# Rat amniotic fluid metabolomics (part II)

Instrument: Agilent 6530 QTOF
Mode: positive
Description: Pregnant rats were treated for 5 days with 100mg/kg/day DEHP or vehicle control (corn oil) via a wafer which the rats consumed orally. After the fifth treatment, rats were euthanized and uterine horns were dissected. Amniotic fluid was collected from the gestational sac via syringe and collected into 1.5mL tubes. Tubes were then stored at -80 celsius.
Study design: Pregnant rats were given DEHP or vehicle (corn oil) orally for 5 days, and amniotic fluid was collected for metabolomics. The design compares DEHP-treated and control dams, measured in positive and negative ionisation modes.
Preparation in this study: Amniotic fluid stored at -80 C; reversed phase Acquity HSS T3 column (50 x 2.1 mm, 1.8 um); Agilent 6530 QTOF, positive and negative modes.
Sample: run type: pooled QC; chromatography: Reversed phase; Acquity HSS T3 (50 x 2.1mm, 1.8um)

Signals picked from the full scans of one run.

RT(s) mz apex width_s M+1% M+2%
1511 835.606 2.2e3 3 - -
1512 167.064 5.1e3 12 - -
1512 796.583 3.1e3 7 - -
1513 899.727 2.0e3 13 - -
1513 272.948 3.5e3 11 - -
1513 799.675 3.4e3 16 58 -
1513 229.943 2.3e3 20 - -
1513 304.947 2.2e3 15 - -
1514 877.719 5.8e3 80 - -
1514 798.549 5.3e3 5 53 -
1514 853.715 2.3e3 11 - -
1514 898.767 2.0e3 42 - -
1514 814.513 1.9e3 4 59 -
1514 305.018 2.6e3 21 - -
1514 158.997 2.6e3 56 - -
1515 318.948 2.2e3 13 - -
1515 852.711 5.6e3 36 - -
1515 828.713 5.2e3 16 - -
1515 290.932 2.6e3 25 - -
1516 927.738 3.8e3 17 55 -
1516 360.325 3.2e3 34 33 -
1516 168.016 2.1e3 34 - -
1516 907.772 2.0e3 14 65 67
1516 797.647 2.0e3 6 - -
1516 563.466 9.8e3 4 40 -
1516 686.558 6.8e3 12 - -
1516 865.725 4.0e3 16 61 -
1516 309.207 2.6e3 19 - -
1516 878.725 2.4e3 29 43 -
1517 851.710 9.5e3 16 - -
1517 161.972 2.4e3 45 - -
1517 853.716 2.2e3 10 - -
1517 117.957 2.1e3 18 - -
1517 829.717 1.9e3 9 - -
1517 827.710 8.9e3 16 - -
1517 925.729 5.3e3 54 68 -
1517 128.977 2.2e3 10 - -
1518 304.261 2.2e3 19 - -
1518 829.707 1.9e3 11 - -
1518 397.383 4.3e3 6 39 -
1519 401.766 4.2e3 5 47 -
1519 800.668 1.9e3 6 - -
1519 778.575 2.9e3 16 63 -
1519 857.647 2.4e3 5 - -
1519 826.544 2.2e3 7 72 -
1519 402.767 1.9e3 6 - -
1520 826.554 2.4e3 5 - -
1520 728.560 2.3e3 6 65 -
1520 437.307 1.9e3 4 - -
1520 818.605 3.8e3 6 70 39
1520 383.757 2.1e3 5 55 -
1521 399.296 8.7e3 7 59 -
1521 812.617 7.3e3 9 62 24
1521 858.604 5.7e3 4 61 26
1521 816.585 4.0e3 5 - -
1521 780.625 2.3e3 4 - -
1521 774.545 4.7e3 5 - -
1521 426.286 3.5e3 9 - -
1521 590.546 2.0e3 5 - -
1521 817.601 2.0e3 8 - -
1522 752.560 9.6e3 6 56 20
1522 794.597 2.2e3 6 - -
1522 395.757 8.5e3 6 52 -
1522 437.788 2.4e3 6 55 -
1522 796.609 2.3e3 8 - -
1523 694.497 8.5e3 5 58 14
1523 765.381 7.9e3 5 52 60
1523 776.423 2.2e3 5 57 -
1523 425.786 5.2e3 9 - -
1523 790.411 4.8e3 6 - -
1523 722.528 4.1e3 5 53 -
1523 747.408 3.7e3 4 42 -
1523 701.414 3.0e3 5 42 -
1523 755.350 2.8e3 6 49 78
1524 371.718 8.1e3 4 52 -
1525 128.982 2.1e3 5 - -
1526 537.395 4.6e3 5 46 23
1526 309.209 2.5e3 24 - -
1526 781.606 2.1e3 3 - -
1526 395.225 2.0e3 6 - -
1527 852.569 2.6e3 6 64 -
1527 842.568 2.6e3 7 62 62
1527 808.626 2.7e3 6 - -
1528 412.801 2.8e3 15 - -
1528 409.766 2.3e3 8 58 -
1528 290.935 2.0e3 10 - -
1529 853.710 2.0e3 12 - -
1530 640.507 3.8e3 7 - -
1530 408.767 3.1e3 14 57 -
1530 295.198 2.3e3 34 - -
1530 100.962 2.2e3 28 - -
1531 167.063 5.1e3 10 - -
1531 689.160 3.9e3 5 68 61
1531 850.681 2.5e3 6 - -
1531 229.942 2.4e3 9 - -
1531 318.948 1.9e3 19 - -
1532 663.496 1.1e4 6 52 15
1532 272.947 3.6e3 25 - -
1532 926.746 3.2e3 18 - -
1532 684.203 2.4e3 6 66 69
1532 425.786 5.3e3 6 - -
1532 866.725 2.0e3 28 - -
1534 144.978 4.7e3 43 - -
1534 797.627 2.6e3 7 41 -
1534 713.512 2.5e3 5 50 -
1534 270.938 1.9e3 8 - -
1534 907.766 1.9e3 25 - -
1535 127.980 6.5e3 6 - -
1535 392.765 4.6e3 6 - -
1535 417.786 3.6e3 4 - -
1535 127.963 9.3e3 29 - -
1535 412.304 4.5e3 8 63 -
1535 746.578 3.4e3 5 62 -
1535 393.278 2.0e3 6 - -
1535 128.977 2.0e3 9 - -
1536 785.645 5.0e3 6 61 21
1536 337.106 2.0e3 24 - -
1536 994.716 3.0e3 6 73 28
1536 819.615 2.9e3 13 - -
1536 418.280 2.3e3 4 - -
1537 807.631 5.0e3 7 64 -
1537 878.707 2.2e3 7 - -
1537 964.534 2.8e3 6 74 40
1537 133.968 1.9e3 4 - -
1538 870.567 2.3e3 9 60 -
1538 465.764 1.9e3 8 55 -
1538 506.359 4.7e3 8 - -
1538 878.589 4.2e3 4 59 -
1538 872.567 2.7e3 7 - -
1538 478.764 1.9e3 8 - -
1539 860.614 4.8e3 7 63 -
1539 868.561 4.3e3 7 - -
1539 869.580 2.6e3 5 - -
1539 339.186 2.6e3 8 - -
1539 838.635 2.5e3 6 - -
1539 438.794 2.2e3 7 55 -
1539 535.413 2.2e3 5 - -
1539 823.653 2.1e3 11 - -
1539 290.932 2.0e3 4 - -
1540 845.630 2.2e3 9 52 -
1541 822.637 2.5e3 10 - -
1541 128.978 2.2e3 2 - -
1541 662.571 1.9e3 6 - -
1541 895.615 2.3e3 4 - -
1541 430.799 1.9e3 9 - -
1542 844.620 3.9e3 6 - -
1542 891.624 1.9e3 4 - -
1542 885.601 1.9e3 4 - -
1542 434.298 4.0e3 6 61 -
1542 467.288 2.5e3 7 62 -
1542 783.630 2.5e3 5 - -
1543 435.295 2.5e3 6 48 -
1543 895.635 2.2e3 5 - -
1543 295.200 1.9e3 3 - -
1543 272.945 3.4e3 4 - -
1544 666.571 2.0e3 6 - -
1544 577.483 1.9e3 6 56 -
1546 290.936 2.1e3 9 - -
1546 161.972 2.0e3 32 - -
1546 127.956 9.4e3 17 - -
1546 127.979 6.1e3 6 - -
1546 725.555 2.3e3 16 - -
1547 316.235 2.4e3 5 48 -
1547 899.736 2.3e3 9 - -
1547 205.986 2.0e3 7 - -
1548 926.763 2.7e3 16 - -
1549 117.957 2.1e3 28 - -
1549 795.646 4.4e3 37 - -
1549 214.984 2.4e3 27 - -
1549 318.951 2.1e3 6 - -
1550 272.947 4.2e3 7 - -
1551 796.648 2.7e3 27 - -
1551 270.936 2.4e3 12 - -
1552 670.568 2.5e3 7 - -
1552 168.015 2.0e3 34 - -
1553 899.724 3.0e3 7 - -
1553 128.976 2.1e3 10 - -
1553 426.796 2.0e3 13 - -
1554 874.700 2.7e3 39 - -
1554 926.780 2.5e3 4 - -
1555 286.932 2.0e3 16 - -
1555 341.240 1.9e3 5 - -
1555 147.955 4.0e3 35 - -
1556 715.532 4.5e3 6 53 21
1557 170.990 2.3e3 57 - -
1557 157.083 2.1e3 65 - -
1557 100.963 1.9e3 16 - -
1557 893.718 3.6e3 56 - -
1557 305.018 2.6e3 18 - -
1557 295.193 2.6e3 17 - -
1557 411.812 2.4e3 6 - -
1557 395.222 2.0e3 39 - -
1558 304.948 2.3e3 20 - -
1558 128.979 2.4e3 15 - -
1559 587.550 3.7e3 5 39 -
1559 117.955 2.1e3 3 - -
1559 210.009 2.0e3 55 - -
1560 894.722 2.3e3 36 - -
1560 127.956 8.8e3 8 - -
1560 229.942 2.6e3 30 - -
1561 616.566 6.5e3 5 49 -
1561 329.241 2.2e3 7 66 -
1562 178.950 2.4e3 35 - -
1562 691.530 3.8e3 7 - -
1562 270.935 2.8e3 104 - -
1562 214.985 2.6e3 83 - -
1562 692.547 1.9e3 5 - -
1563 318.950 2.3e3 12 - -
1564 323.226 2.0e3 5 - -
1564 185.110 4.8e3 67 - -
1564 424.817 2.9e3 4 68 -
1564 926.784 2.7e3 14 - -
1564 810.676 2.1e3 2 - -
1564 171.098 1.9e3 12 - -
1565 873.694 4.1e3 66 - -
1565 158.996 2.8e3 53 - -
1565 384.766 2.7e3 6 53 -
1565 290.933 2.5e3 8 - -
1565 730.579 2.2e3 7 52 -
1565 409.773 3.8e3 7 59 -
1565 780.591 3.0e3 6 62 28
1565 410.272 2.4e3 6 - -
1565 239.152 1.9e3 12 - -
1565 117.959 1.9e3 7 - -
1566 305.015 2.5e3 5 - -
1566 924.771 2.5e3 78 - -
1567 178.948 2.5e3 3 - -
1569 665.513 9.0e3 7 44 19
1569 426.319 3.4e3 6 63 -
1569 813.685 2.6e3 9 60 -
1569 146.958 2.2e3 4 - -
1570 905.748 9.5e3 48 - -
1570 144.979 4.5e3 27 - -
1570 100.962 2.0e3 42 - -
1570 290.937 1.9e3 7 - -
1571 949.743 2.0e3 15 - -
1571 923.766 4.2e3 75 - -
1572 336.224 2.5e3 39 - -
1573 127.956 9.4e3 13 - -
1573 670.562 2.8e3 26 - -
1573 323.230 2.1e3 12 - -
1574 128.978 2.3e3 25 - -
1574 629.513 2.2e3 7 50 -
1574 127.962 9.4e3 6 - -
1574 309.210 2.9e3 44 - -
1574 824.680 2.7e3 9 - -
1574 304.261 2.6e3 33 - -
1574 919.719 2.4e3 48 - -
1574 229.939 2.2e3 11 - -
1574 369.356 2.1e3 7 - -
1575 191.023 2.2e3 25 - -
1575 323.227 2.1e3 26 - -
1575 669.558 5.1e3 42 - -
1576 899.715 6.5e3 48 - -
1576 909.777 1.9e3 62 - -
1576 167.064 5.8e3 35 - -
1577 900.718 4.2e3 54 - -
1577 337.107 2.0e3 35 - -
1578 158.997 2.5e3 9 - -
1578 178.950 2.4e3 30 - -
1578 318.951 1.9e3 11 - -
1578 272.947 4.4e3 141 - -
1578 295.194 3.0e3 25 - -
1578 128.974 2.0e3 4 - -
1579 229.941 2.4e3 3 - -
1579 670.567 2.2e3 5 - -
1580 927.783 2.1e3 3 - -
1580 906.750 2.6e3 57 - -
1581 450.271 2.0e3 5 - -
1581 147.953 4.0e3 3 - -
1582 455.286 2.8e3 4 55 -
1582 455.290 2.9e3 8 54 -
1582 808.663 2.2e3 5 - -
1583 641.512 9.7e3 7 - -
1583 642.527 4.2e3 7 - -
1583 229.937 2.4e3 7 - -
1584 691.529 8.3e3 6 47 20
1584 926.795 2.4e3 25 - -
1584 170.989 2.1e3 5 - -
1584 874.699 1.9e3 49 - -
1584 670.561 1.9e3 7 - -
1585 668.534 2.0e3 6 - -
1585 927.786 2.0e3 4 - -
1587 158.995 2.8e3 15 - -
1587 168.016 2.0e3 27 - -
1587 852.700 2.7e3 9 52 -
1588 141.965 6.7e3 5 - -
1588 909.601 2.0e3 5 - -
1589 832.654 2.5e3 7 101 -
1589 887.624 2.2e3 6 71 63
1589 893.639 3.5e3 5 71 71
1589 436.306 3.5e3 7 51 -
1589 463.281 2.8e3 10 47 -
1589 887.634 2.1e3 7 74 66
1589 989.600 2.0e3 7 67 37
1589 908.607 2.0e3 5 - -
1590 435.306 6.4e3 7 48 -
1590 468.296 4.3e3 9 54 -
1590 897.643 3.5e3 8 64 -
1590 812.619 3.0e3 6 - -
1590 834.671 2.2e3 7 - -
1590 898.634 2.1e3 5 - -
1590 834.678 2.1e3 5 - -
1591 820.664 5.7e3 6 49 22
1591 821.663 3.3e3 6 38 -
1592 205.989 2.0e3 6 - -
1593 640.587 2.7e3 6 - -
1593 133.971 2.1e3 12 - -
1594 158.997 2.6e3 7 - -
1594 290.931 2.3e3 25 - -
1595 187.984 3.7e3 114 - -
1595 317.241 3.4e3 6 43 -
1595 286.934 1.9e3 7 - -
1596 667.527 9.0e3 12 - -
1596 886.677 2.6e3 54 - -
1597 717.546 2.1e3 14 52 -
1597 191.021 2.1e3 7 - -
1597 147.955 3.9e3 19 - -
1598 127.979 6.0e3 7 - -
1598 229.941 2.7e3 18 - -
1598 295.195 2.7e3 3 - -
1599 669.557 4.1e3 12 - -
1599 309.208 2.7e3 24 - -
1599 128.979 2.2e3 5 - -
1600 824.681 6.3e3 49 - -
1600 305.015 2.2e3 4 - -
1600 318.947 2.2e3 25 - -
1600 670.561 2.1e3 13 - -
1602 691.531 3.3e3 7 54 -
1602 117.956 2.6e3 59 - -
1603 885.675 3.8e3 59 - -
1604 144.979 4.4e3 35 - -
1604 304.950 2.0e3 15 - -
1604 170.990 1.9e3 12 - -
1605 167.064 5.6e3 14 - -
1605 850.687 3.0e3 7 - -
1607 290.935 2.3e3 20 - -
1608 161.972 2.0e3 63 - -
1608 295.194 3.1e3 20 - -
1609 158.996 3.1e3 39 - -
1609 229.939 2.5e3 15 - -
1610 649.515 2.1e3 9 - -
1610 170.988 2.1e3 4 - -
1610 191.022 2.0e3 22 - -
1611 839.702 2.5e3 55 67 -
1611 318.952 2.1e3 4 - -
1612 330.251 3.6e3 8 - -
1612 763.178 3.3e3 7 66 68
1612 127.956 8.6e3 6 - -
1612 127.980 6.2e3 6 - -
1613 694.551 2.8e3 6 - -
1613 205.988 2.2e3 186 - -
1613 182.971 3.8e3 16 - -
1613 789.683 2.1e3 7 58 -
1614 147.956 3.8e3 41 - -
1614 693.543 5.1e3 9 - -
1614 414.316 2.2e3 8 59 -
1615 342.250 2.8e3 6 - -
1615 167.065 5.5e3 34 - -
1617 949.733 2.5e3 82 - -
1617 86.960 1.9e3 202 - -
1618 157.083 2.4e3 73 - -
1619 309.211 2.6e3 10 27 -
1619 395.224 1.9e3 40 - -
1619 711.569 3.1e3 31 64 -
1619 849.697 2.8e3 51 - -
1620 670.594 2.4e3 5 - -
1620 802.688 2.2e3 9 - -
1621 420.319 6.2e3 8 - -
1621 214.983 2.1e3 5 - -
1621 290.932 2.2e3 7 - -
1622 127.957 9.4e3 9 - -
1622 427.326 4.6e3 9 59 -
1622 801.684 3.8e3 10 - -
1622 815.700 3.6e3 10 57 22
1622 420.821 2.8e3 9 55 -
1623 295.193 3.0e3 6 - -
1623 816.697 2.1e3 8 39 -
1624 318.948 1.9e3 16 - -
1625 947.745 2.0e3 48 - -
1625 127.963 9.2e3 3 - -
1625 185.111 4.9e3 66 - -
1625 146.955 2.1e3 5 - -
1625 170.991 1.9e3 16 - -
1626 152.947 3.6e3 187 - -
1627 290.932 2.0e3 4 - -
1627 337.106 2.1e3 36 - -
1629 827.703 3.9e3 62 - -
1631 127.980 6.3e3 9 - -
1631 426.324 2.7e3 9 42 -
1631 336.221 2.6e3 11 - -
1631 117.958 2.5e3 19 - -
1632 144.979 4.2e3 21 - -
1632 425.830 2.8e3 9 - -
1632 168.015 2.0e3 19 - -
1632 304.948 1.9e3 4 - -
1633 127.956 8.8e3 9 - -
1633 425.826 2.9e3 7 - -
1633 309.211 2.7e3 20 - -
1634 128.979 2.2e3 17 - -
